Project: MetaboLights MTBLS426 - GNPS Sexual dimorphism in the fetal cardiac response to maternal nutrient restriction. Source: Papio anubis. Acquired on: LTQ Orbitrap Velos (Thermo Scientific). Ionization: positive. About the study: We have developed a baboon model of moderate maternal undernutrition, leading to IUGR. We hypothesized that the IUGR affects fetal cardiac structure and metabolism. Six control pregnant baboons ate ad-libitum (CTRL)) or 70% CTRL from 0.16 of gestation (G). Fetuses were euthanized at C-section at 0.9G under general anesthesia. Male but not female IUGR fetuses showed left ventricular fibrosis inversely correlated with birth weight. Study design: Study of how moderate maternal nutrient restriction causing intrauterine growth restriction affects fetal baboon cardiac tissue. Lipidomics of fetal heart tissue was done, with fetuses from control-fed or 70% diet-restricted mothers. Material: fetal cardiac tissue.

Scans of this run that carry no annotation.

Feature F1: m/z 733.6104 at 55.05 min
# m/z|height
184.0612|999
185.0508|269
186.0478|82
715.7698|141

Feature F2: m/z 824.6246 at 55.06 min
# m/z|height
183.9734|999
389.3444|41
440.4897|42
544.4114|601
570.4871|175
601.7440|42
627.5941|897
639.7895|116
683.8105|58
764.7954|62
765.5791|360
766.6440|627
792.7002|306
806.8421|49

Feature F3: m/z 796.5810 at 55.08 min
# m/z|height
184.0384|999
655.7105|115
673.7896|39
736.6913|59
737.6879|93
753.6562|439
764.7126|120

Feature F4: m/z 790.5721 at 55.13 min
# m/z|height
184.0258|999
550.4805|142
605.7003|935
606.6365|38
649.7596|92
729.8857|101
730.6696|787
731.6397|272
746.6592|31

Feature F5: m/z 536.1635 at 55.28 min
# m/z|height
147.0656|99
149.0448|582
167.0554|97
221.0843|159
223.0637|121
225.0428|43
239.0950|54
281.0511|999
299.0616|895
326.9658|112
341.0176|157
344.9764|220
359.0286|147
415.0369|595

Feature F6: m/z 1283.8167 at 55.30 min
# m/z|height
553.4650|135
576.6749|334
601.7764|102
672.3840|133
754.7546|131
900.7930|676
971.7953|128
1062.8756|661
1080.9752|490
1103.8721|184
1112.1952|239
1121.7480|263
1223.9990|128
1265.9385|999

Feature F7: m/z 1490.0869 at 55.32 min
# m/z|height
731.7400|471
732.7536|507
746.7795|64
758.7585|806
759.6986|679
766.7336|33
772.7987|123
773.8175|75
784.7355|38
844.7936|33
941.7692|946
942.7500|999

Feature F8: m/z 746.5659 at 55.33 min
# m/z|height
184.0197|661
386.3037|65
481.3189|37
605.6799|177
623.5842|78
703.5670|999

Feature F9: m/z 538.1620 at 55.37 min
# m/z|height
147.0655|170
149.0448|999
151.0416|259
281.0511|790
282.0516|398
283.0484|981
299.0616|774
300.0620|353
301.0592|866
328.9628|199
343.0159|202
346.9739|341
361.0258|189
417.0347|686

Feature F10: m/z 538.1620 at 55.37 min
# m/z|height
281.0973|83
282.1169|46
283.1063|105
301.1080|40
505.2028|460
521.2408|999

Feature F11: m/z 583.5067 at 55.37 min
# m/z|height
157.1042|33
187.2065|34
201.2182|50
203.1644|92
261.2767|65
267.2369|73
269.2670|187
271.3164|54
279.3165|999
285.2735|128
287.3384|57
305.3477|33
509.7108|79
565.6449|309

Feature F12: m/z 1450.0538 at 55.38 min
# m/z|height
361.3880|115
362.3881|79
364.3137|327
365.3593|181
584.6892|158
585.6737|72
723.9188|94
724.7318|676
725.7037|999
726.7313|513
901.9563|84
946.9926|76
947.9673|270
949.0317|192

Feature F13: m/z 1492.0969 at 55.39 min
# m/z|height
627.6703|230
724.7722|184
731.7318|340
732.8082|563
733.7816|546
734.7102|368
758.7421|294
759.7095|710
760.7166|461
761.6898|727
768.8224|421
942.8414|366
943.7123|999
944.7828|673

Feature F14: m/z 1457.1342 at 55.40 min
# m/z|height
589.6511|56
590.6932|106
690.7141|187
691.7618|140
705.7857|120
731.7917|533
732.7858|999
733.7283|528
766.7213|473
767.7961|260
780.8800|87
781.6354|71
950.8711|61
956.1638|90

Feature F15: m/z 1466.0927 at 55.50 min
# m/z|height
601.7646|60
731.8207|365
732.9202|422
734.7421|925
735.7832|649
748.6942|47
749.9310|45
839.0201|54
859.8644|77
883.9124|49
916.1057|152
917.1323|95
917.9873|999
918.9487|659

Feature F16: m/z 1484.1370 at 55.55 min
# m/z|height
742.7901|999
743.7227|835
756.7844|129
757.7587|116
925.7881|58
926.8240|66
1426.2552|46

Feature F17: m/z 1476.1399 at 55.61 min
# m/z|height
734.7178|973
735.7136|719
742.7317|999
743.7140|848
748.7214|135
749.7953|95
756.7515|125
757.7418|104
917.7739|72
918.8297|69
925.7593|53
926.8000|53
1418.2910|93

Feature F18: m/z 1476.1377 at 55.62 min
# m/z|height
734.6880|962
742.7081|999
748.7300|141
756.7130|131
917.7570|85
925.7789|56
1417.1954|64

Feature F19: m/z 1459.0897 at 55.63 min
# m/z|height
716.6842|835
717.7715|309
730.7568|66
731.7278|40
734.7177|981
735.7601|999
742.7557|922
743.7677|303
756.7352|159
757.8019|34
925.9037|52
1400.3669|30

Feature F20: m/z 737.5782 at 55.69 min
# m/z|height
124.9998|34
184.0732|999
185.0768|345
186.0775|270
187.0812|31

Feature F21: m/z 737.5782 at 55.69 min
# m/z|height
184.0140|999
185.0039|370
186.0238|228

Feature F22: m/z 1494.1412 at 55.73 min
# m/z|height
734.7408|867
748.7456|130
760.7162|999
774.7814|130
917.7894|56
943.7594|60
1435.2557|56

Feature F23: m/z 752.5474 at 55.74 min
# m/z|height
361.3854|123
362.3806|243
363.3854|180
364.3608|177
365.3578|217
366.3369|137
388.4327|111
389.4035|96
390.3984|660
391.3703|999
392.3759|569
734.7195|465

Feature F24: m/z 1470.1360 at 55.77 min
# m/z|height
734.7502|639
735.7296|999
736.7068|477
748.7465|89
749.7527|142
750.7504|70
918.7998|63
919.8682|36
1411.2559|62

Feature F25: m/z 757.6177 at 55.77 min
# m/z|height
184.0417|999
573.6342|91
574.7172|83
697.6530|699
698.6242|448
739.7508|165

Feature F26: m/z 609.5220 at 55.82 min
# m/z|height
171.0600|82
201.1628|90
203.1549|170
267.2805|88
269.3130|274
279.2802|460
285.2850|275
287.2796|291
305.3390|999
355.3245|72
517.7274|250
535.6365|155
573.7169|94
591.6945|570

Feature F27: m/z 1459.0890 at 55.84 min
# m/z|height
705.0232|53
716.8773|33
718.8237|145
719.8346|94
733.9823|34
742.6899|135
743.8943|67
745.8463|30
756.7333|40
757.8311|35
884.7699|999
885.3817|71
1402.6165|32

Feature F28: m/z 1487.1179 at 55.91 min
# m/z|height
742.6712|519
743.7361|706
744.7457|999
745.7023|556
756.6044|61
757.7133|95
758.7291|125
759.7988|84
926.1147|32
926.9497|40
927.8461|50
928.8430|66
1428.1700|84

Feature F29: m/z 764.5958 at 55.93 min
# m/z|height
124.9998|38
146.9819|112
184.0734|999
185.0770|415
186.0777|432
187.0813|86
279.2683|33
705.4838|84

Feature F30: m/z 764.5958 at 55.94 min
# m/z|height
184.0336|718
185.0125|333
186.0314|333
187.0285|57
581.6272|36
705.6098|999
